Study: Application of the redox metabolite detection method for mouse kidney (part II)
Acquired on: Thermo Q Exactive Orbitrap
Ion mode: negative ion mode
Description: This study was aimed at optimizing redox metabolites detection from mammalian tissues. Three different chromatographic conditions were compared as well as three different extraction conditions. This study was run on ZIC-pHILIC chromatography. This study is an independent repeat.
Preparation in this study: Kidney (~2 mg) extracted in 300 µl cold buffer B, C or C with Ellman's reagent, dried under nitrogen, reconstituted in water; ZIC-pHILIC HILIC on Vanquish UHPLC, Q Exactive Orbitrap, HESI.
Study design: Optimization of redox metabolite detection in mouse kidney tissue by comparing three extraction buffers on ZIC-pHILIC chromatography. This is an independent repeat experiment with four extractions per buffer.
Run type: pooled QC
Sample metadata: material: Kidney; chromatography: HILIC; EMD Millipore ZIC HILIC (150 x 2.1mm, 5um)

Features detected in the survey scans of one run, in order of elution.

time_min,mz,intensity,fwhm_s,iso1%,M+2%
11.99,317.936,1.2e5,14,-,-
11.99,153.991,1.0e5,13,-,-
11.99,145.051,9.5e4,15,-,-
12.02,442.018,6.7e5,15,-,-
12.02,554.125,5.1e5,13,27,-
12.02,153.992,1.8e5,13,-,-
12.02,276.558,1.6e5,10,-,-
12.02,138.020,1.3e5,65,-,-
12.02,302.065,1.3e5,12,-,-
12.02,325.083,9.8e4,10,-,-
12.02,287.923,9.2e4,7,-,-
12.06,213.982,8.6e5,33,-,-
12.06,338.989,7.8e5,20,12,-
12.06,90.971,6.7e5,52,-,-
12.06,154.996,1.6e5,9,-,-
12.06,235.943,1.5e5,15,-,-
12.06,123.994,1.5e5,9,-,-
12.06,318.095,7.9e4,21,-,-
12.09,110.991,5.7e5,13,-,-
12.09,286.919,5.7e5,108,12,-
12.09,297.912,2.4e5,22,-,-
12.09,197.955,1.4e5,9,-,-
12.09,281.969,1.2e5,23,-,-
12.09,220.972,1.1e5,16,-,-
12.09,307.151,1.1e5,7,-,-
12.09,140.978,8.8e4,17,-,-
12.13,200.986,9.0e5,26,-,-
12.13,98.490,8.0e5,22,-,-
12.13,151.994,6.8e5,26,-,-
12.13,197.972,3.4e5,24,-,-
12.13,317.946,2.4e5,14,-,-
12.13,293.937,1.9e5,11,-,-
12.13,131.035,1.8e5,26,-,-
12.13,198.019,1.3e5,15,-,-
12.13,360.971,1.1e5,15,-,-
12.13,461.904,9.8e4,25,-,-
12.17,153.992,2.9e5,15,-,-
12.17,318.512,1.8e5,6,-,-
12.17,339.928,1.6e5,15,-,-
12.17,143.071,1.2e5,113,-,-
12.17,275.935,1.2e5,9,-,-
12.17,198.368,1.1e5,9,-,-
12.17,231.031,7.9e4,13,-,-
12.20,219.969,9.7e5,24,-,-
12.20,458.903,9.0e5,43,-,-
12.20,110.991,6.3e5,11,-,-
12.20,107.991,4.4e5,26,-,-
12.20,259.961,4.2e5,23,2,1
12.20,418.963,3.0e5,13,6,-
12.20,275.964,1.0e5,11,-,-
12.20,639.036,9.8e4,7,-,-
12.20,223.028,8.2e4,7,-,-
12.20,357.083,8.0e4,7,-,-
12.24,155.993,9.2e5,24,-,-
12.24,462.067,5.5e5,12,-,-
12.24,460.900,5.0e5,43,-,-
12.24,124.994,3.7e5,24,-,-
12.24,604.071,2.9e5,13,30,-
12.24,253.944,2.5e5,10,-,-
12.24,135.986,2.4e5,26,-,-
12.24,96.977,2.3e5,20,-,-
12.24,123.994,2.0e5,7,-,-
12.24,325.933,2.0e5,6,3,-
12.24,440.945,1.4e5,13,6,-
12.24,484.049,1.3e5,9,-,-
12.24,221.964,8.8e4,7,-,-
12.24,496.903,8.4e4,7,-,-
12.26,638.033,2.3e5,12,-,-
12.28,136.994,3.4e5,22,-,-
12.28,169.992,1.7e5,33,-,-
12.28,503.055,1.4e5,7,-,-
12.28,235.170,1.3e5,8,-,-
12.28,413.205,1.2e5,12,7,-
12.28,103.999,1.0e5,90,-,-
12.28,158.127,9.8e4,174,-,-
12.31,230.530,4.0e5,13,-,-
12.31,288.918,2.8e5,95,-,-
12.31,409.173,1.4e5,14,-,-
12.31,369.000,1.4e5,14,-,-
12.31,118.952,1.3e5,33,-,-
12.31,359.909,1.2e5,14,-,-
12.31,311.169,1.1e5,7,-,-
12.35,197.998,9.0e5,28,-,-
12.35,459.906,1.9e5,24,-,-
12.37,404.132,1.4e5,13,-,-
12.37,640.143,1.2e5,14,14,-
12.38,394.966,8.6e5,7,19,7
12.38,91.022,4.8e5,78,-,-
12.38,158.944,1.5e5,153,-,-
12.38,427.184,1.3e5,16,-,-
12.38,387.015,9.6e4,17,7,-
12.38,132.030,8.9e4,52,-,-
12.42,100.986,9.6e5,117,-,-
12.42,90.971,6.0e5,9,-,-
12.42,264.952,3.1e5,42,-,-
12.42,740.191,2.0e5,15,55,-
12.42,115.004,1.6e5,74,-,-
12.42,146.046,1.4e5,35,-,-
12.42,161.009,1.3e5,28,-,-
12.42,171.007,1.1e5,9,-,-
12.42,364.992,9.9e4,5,-,-
12.42,503.055,9.1e4,7,-,-
12.44,625.189,3.4e5,13,23,3
12.44,369.591,1.3e5,10,54,-
12.49,122.968,3.1e5,44,-,-
12.53,394.966,6.3e5,4,16,7
12.53,90.971,6.3e5,13,-,-
12.53,163.025,1.4e5,70,-,-
12.53,197.997,1.4e5,9,-,-
12.57,152.927,9.0e4,101,-,-
12.57,360.971,8.4e4,18,-,-
12.64,229.959,3.2e5,33,9,11
12.64,154.015,1.5e5,48,-,-
12.67,216.015,8.7e5,24,9,-
12.67,172.025,1.5e5,24,-,-
12.67,99.009,1.4e5,130,-,-
12.67,125.024,1.2e5,31,-,-
12.71,116.983,7.5e5,17,-,-
12.71,85.030,3.5e5,17,-,-
12.71,341.060,1.6e5,15,12,-
12.73,261.007,1.8e5,17,-,-
12.75,96.970,7.3e5,33,-,-
12.75,242.873,9.9e4,18,-,-
12.77,361.042,1.6e5,11,-,-
12.78,601.010,7.2e5,15,17,6
12.78,622.994,3.6e5,14,22,4
12.78,289.010,3.3e5,14,-,-
12.78,402.996,2.5e5,15,11,-
12.78,237.871,1.5e5,17,-,-
12.78,78.959,1.4e5,31,-,-
12.78,174.947,1.4e5,37,-,-
12.78,323.029,1.3e5,13,11,-
12.78,644.976,1.2e5,16,-,-
12.78,616.978,1.1e5,14,26,-
12.80,638.961,9.3e4,16,20,-
12.82,240.871,2.2e5,17,-,-
12.82,94.993,2.0e5,96,-,-
12.82,238.870,1.7e5,15,-,-
12.82,113.024,1.5e5,22,-,-
12.82,234.872,1.3e5,19,-,-
12.82,236.870,1.0e5,13,-,-
12.84,347.026,2.2e5,15,11,-
12.86,147.030,5.0e5,15,8,-
12.86,349.042,2.4e5,14,17,-
12.89,265.148,9.2e4,111,-,-
12.93,189.004,6.8e5,20,6,-
12.97,131.083,1.3e5,20,-,-
13.00,143.108,5.4e5,13,-,-
13.00,231.992,1.2e5,23,-,-
13.00,187.966,8.5e4,22,-,-
13.04,116.929,6.3e5,33,-,-
13.04,84.009,5.8e5,22,-,-
13.04,122.968,3.5e5,13,-,-
13.04,127.999,1.4e5,79,-,-
13.04,188.020,9.2e4,76,-,-
13.08,91.022,3.7e5,31,-,-
13.08,192.920,1.0e5,109,-,-
13.10,345.215,8.0e4,16,-,-
13.11,90.971,5.8e5,20,-,-
13.11,129.019,5.2e5,17,-,-
13.11,293.176,2.9e5,502,-,-
13.13,394.966,4.8e5,3,16,-
13.22,90.971,5.9e5,15,-,-
13.22,78.959,9.4e4,28,-,-
13.22,251.016,8.2e4,56,-,-
13.26,205.160,8.2e4,320,-,-
13.31,394.966,1.8e5,4,-,-
13.37,116.929,9.6e5,7,-,-
13.37,224.916,1.5e5,102,-,-
13.37,127.004,1.4e5,24,-,-
13.40,84.009,8.5e5,13,-,-
13.40,100.986,7.6e5,11,-,-
13.40,76.970,3.7e5,140,-,-
13.40,173.958,2.7e5,80,-,-
13.40,124.007,1.9e5,9,-,-
13.40,394.966,1.9e5,4,-,-
13.51,122.968,4.1e5,31,-,-
13.55,143.108,5.8e5,26,-,-
13.55,237.125,1.6e5,170,-,-
13.59,96.978,1.7e5,17,-,-
13.62,135.945,1.1e5,142,-,-
13.66,94.993,2.1e5,26,-,-
13.66,345.128,9.5e4,20,14,-
13.66,235.954,8.5e4,77,-,-
13.73,323.146,4.9e5,21,14,-
13.73,95.980,2.8e5,304,-,-
13.73,264.908,8.1e4,63,-,-
13.80,90.971,6.0e5,9,-,-
13.80,258.891,7.8e4,105,-,-
13.84,100.986,8.6e5,9,-,-
13.84,84.009,7.7e5,31,-,-
13.84,154.948,3.6e5,81,-,-
13.84,232.925,3.1e5,72,-,-
13.84,213.982,2.2e5,27,-,-
13.84,78.959,8.3e4,62,-,-
13.84,394.965,7.8e4,6,-,-
13.88,143.108,5.7e5,13,-,-
13.88,96.977,1.6e5,20,-,-
13.91,347.026,8.2e4,18,-,-
13.99,100.986,8.0e5,8,-,-
14.11,313.186,1.1e5,16,-,-
14.14,146.102,8.4e4,23,-,-
14.16,74.994,7.9e4,81,-,-
14.21,185.091,1.2e5,24,-,-
14.21,213.999,1.1e5,63,-,-
14.21,99.926,8.3e4,15,-,-
14.23,117.929,9.6e5,12,-,-
14.23,100.986,8.1e5,27,-,-
14.23,90.971,6.2e5,13,-,-
14.23,114.934,4.4e5,12,-,-
14.23,96.978,1.7e5,54,-,-
14.28,198.954,1.6e5,315,-,-
14.28,120.972,9.9e4,86,-,-
14.28,320.896,8.1e4,6,-,-
14.31,117.929,9.8e5,4,-,-
14.31,143.108,6.7e5,52,-,-
14.31,91.022,4.7e5,117,-,-
14.31,290.945,1.6e5,6,13,-
14.36,143.916,1.8e5,99,-,-
14.41,114.934,5.4e5,49,-,-
14.41,118.927,3.3e5,42,-,-
14.41,316.890,2.1e5,78,26,11
14.41,138.911,1.6e5,177,-,-
14.43,90.971,5.9e5,10,-,-
14.46,156.921,1.3e5,37,-,-
14.48,122.968,4.3e5,28,-,-
14.48,118.933,1.2e5,106,-,-
14.48,116.924,8.2e4,9,-,-
14.58,90.971,5.6e5,9,-,-
14.63,213.982,1.1e5,30,-,-
14.68,153.997,1.1e5,37,-,-
14.73,410.960,9.6e5,22,15,10
14.73,100.986,8.3e5,57,-,-
14.73,368.872,7.7e4,15,22,-
14.76,183.113,2.4e5,25,-,-
14.76,111.009,8.8e4,19,-,-
14.76,229.062,8.7e4,21,-,-
14.78,235.079,1.9e5,25,12,-
14.78,301.051,1.3e5,21,-,-
14.78,176.895,7.8e4,43,-,-
14.81,131.083,2.7e5,22,-,-
14.81,258.921,1.4e5,150,-,-
14.81,234.872,8.8e4,66,-,-
14.81,378.988,8.1e4,16,-,-
14.83,196.903,3.4e5,177,-,-
14.83,174.108,1.8e5,25,-,-
14.83,240.871,1.5e5,72,-,-
14.83,274.881,1.4e5,97,-,-
14.83,145.014,1.1e5,51,-,-
14.86,84.009,7.7e5,37,-,-
14.86,192.911,4.6e5,172,-,-
14.91,94.993,3.2e5,9,-,-
14.91,238.870,1.1e5,78,-,-
14.91,99.926,1.1e5,48,-,-
14.96,178.903,1.3e5,133,-,-
14.98,156.921,1.0e5,90,-,-
15.01,90.971,6.2e5,12,-,-
15.03,350.861,2.1e5,108,-,-
15.06,273.883,3.0e5,121,-,-
15.08,94.993,3.4e5,9,-,-
15.08,105.936,1.1e5,272,-,-
15.11,270.888,1.0e5,7,-,-
15.11,111.009,9.5e4,15,-,-
15.13,244.875,8.8e4,31,-,-
15.18,84.009,8.1e5,46,3,-
15.18,90.971,6.1e5,12,-,-
15.18,74.994,8.0e4,85,-,-
15.23,138.942,9.5e4,328,-,-
15.28,96.977,1.6e5,36,-,-
15.28,180.958,8.8e4,145,-,-
15.33,158.944,8.4e4,75,-,-
15.36,143.108,6.3e5,25,-,-
15.36,90.971,5.6e5,9,-,-
15.36,140.966,8.9e4,274,-,-
15.41,281.249,1.5e5,10,19,-
15.41,311.169,8.9e4,6,27,-
15.48,256.891,9.6e4,49,-,-
15.53,157.123,6.8e5,33,-,-
15.53,90.971,6.1e5,6,-,-
15.56,94.993,3.7e5,25,-,-
15.66,154.947,1.4e5,10,-,-
15.71,100.986,7.6e5,15,-,-
15.81,143.108,6.0e5,10,-,-
15.83,122.968,4.8e5,85,-,-
15.86,117.929,9.2e5,7,-,-
15.86,90.971,6.3e5,13,-,-
15.88,143.108,6.0e5,13,-,-
15.88,91.022,4.5e5,19,-,-
15.91,100.986,7.9e5,10,-,-
15.91,154.947,1.3e5,42,-,-
15.91,157.087,1.0e5,377,-,-
15.93,117.929,8.9e5,7,-,-
15.93,156.943,5.7e5,407,-,-
16.01,84.009,6.9e5,4,-,-
16.01,122.968,4.2e5,6,-,-
16.03,157.123,6.1e5,9,-,-
16.03,96.977,1.4e5,7,-,-
16.08,122.968,4.2e5,6,-,-
16.08,298.914,1.2e5,51,-,-
16.11,94.993,4.2e5,6,-,-
16.11,147.030,1.5e5,124,-,-
16.13,84.009,7.3e5,16,-,-
16.16,96.978,1.6e5,66,-,-
16.21,117.929,8.4e5,7,-,-
16.23,122.968,4.5e5,58,-,-
16.23,222.915,4.0e5,382,-,-
16.23,237.871,9.1e4,3,-,-
16.31,204.913,1.8e5,387,-,-
16.33,100.986,7.9e5,33,-,-
16.33,94.993,5.2e5,16,-,-
16.33,135.945,9.1e4,156,-,-
16.41,157.123,7.0e5,24,-,-
16.46,143.108,6.1e5,28,-,-
16.53,84.009,6.1e5,15,-,-
16.58,117.929,7.7e5,15,-,-
16.58,90.971,5.9e5,10,-,-
16.63,145.051,8.0e4,246,-,-
16.66,94.993,5.9e5,9,-,-
16.68,90.971,6.0e5,6,-,-
16.76,157.123,6.7e5,52,-,-
16.81,90.971,6.7e5,21,-,-
16.83,394.966,9.0e5,28,20,-
16.88,94.993,6.0e5,15,-,-
16.88,143.916,1.1e5,72,-,-
16.91,143.108,5.9e5,24,-,-
17.01,84.009,6.7e5,10,-,-
17.01,406.903,2.5e5,178,-,-
17.03,121.030,4.5e5,263,-,-
17.06,143.108,6.4e5,12,-,-
17.11,90.971,6.0e5,4,-,-
17.13,89.024,2.7e5,21,-,-
17.13,117.019,2.2e5,162,-,-
17.16,116.960,1.1e5,51,-,-
17.28,143.108,6.1e5,13,-,-
17.30,117.929,6.7e5,6,-,-
17.40,117.929,6.8e5,12,-,-
17.43,84.009,6.3e5,15,-,-
17.45,96.977,1.5e5,30,-,-
17.53,143.108,6.0e5,12,-,-
17.55,100.986,8.3e5,43,-,-
17.55,154.947,1.4e5,73,-,-
17.58,90.971,5.7e5,6,-,-
17.58,122.968,4.8e5,33,-,-
17.60,157.123,6.8e5,64,-,-
17.60,89.024,3.3e5,21,-,-
17.63,91.022,4.7e5,135,-,-
17.65,117.929,6.9e5,4,-,-
17.65,328.925,5.1e5,196,-,-
17.68,120.972,2.8e5,97,-,-
17.70,122.968,3.9e5,6,-,-
17.70,156.908,1.8e5,48,-,-
17.73,94.993,7.5e5,19,-,-
17.73,117.929,6.6e5,6,-,-
17.73,90.971,6.4e5,18,-,-
17.73,250.948,5.0e5,181,-,-
17.78,96.977,1.3e5,13,-,-
17.80,89.024,2.7e5,15,-,-
17.85,314.886,2.6e5,192,-,-
17.85,100.986,7.5e5,10,-,-
17.85,122.968,4.0e5,7,-,-
17.85,354.879,1.7e5,163,-,-
17.90,329.925,8.3e4,136,20,-
17.93,116.960,1.1e5,99,-,-
17.98,90.971,5.3e5,7,-,-
18.03,143.108,6.1e5,6,-,-
18.05,100.986,7.1e5,6,-,-
18.05,96.977,1.3e5,16,-,-
18.08,84.009,6.8e5,22,-,-
18.10,154.947,1.0e5,85,-,-
18.13,94.993,7.6e5,7,-,-
18.13,143.108,6.5e5,6,-,-
18.13,154.960,1.7e5,136,-,-
18.23,122.968,4.4e5,24,-,-
18.25,254.919,3.4e5,172,-,-
18.25,332.897,1.0e5,91,22,-
18.33,100.986,8.1e5,15,-,-
18.33,117.929,5.6e5,13,-,-
18.33,90.971,5.3e5,7,-,-
18.35,94.993,8.7e5,7,-,-
18.35,84.009,6.5e5,6,-,-
18.38,100.986,8.3e5,4,-,-
18.38,122.968,4.7e5,7,-,-
18.38,111.009,8.0e4,121,-,-
18.40,172.970,3.9e5,202,-,-
18.45,84.009,5.9e5,7,-,-
18.45,96.977,1.4e5,19,-,-
18.53,336.868,7.8e4,176,-,-
18.58,94.993,8.7e5,15,-,-
18.58,117.929,4.8e5,16,-,-
18.70,91.022,4.6e5,22,-,-
18.73,94.993,8.1e5,9,-,-
18.73,122.968,6.0e5,21,-,-
18.73,90.971,5.1e5,7,-,-
18.83,94.993,8.3e5,7,-,-
18.85,84.009,8.0e5,10,-,-
18.85,376.861,1.5e5,72,-,-
18.95,262.907,2.3e5,93,-,-
19.00,276.901,9.2e4,40,-,-
19.05,234.945,1.1e5,43,-,-
19.05,294.912,1.4e5,66,-,-
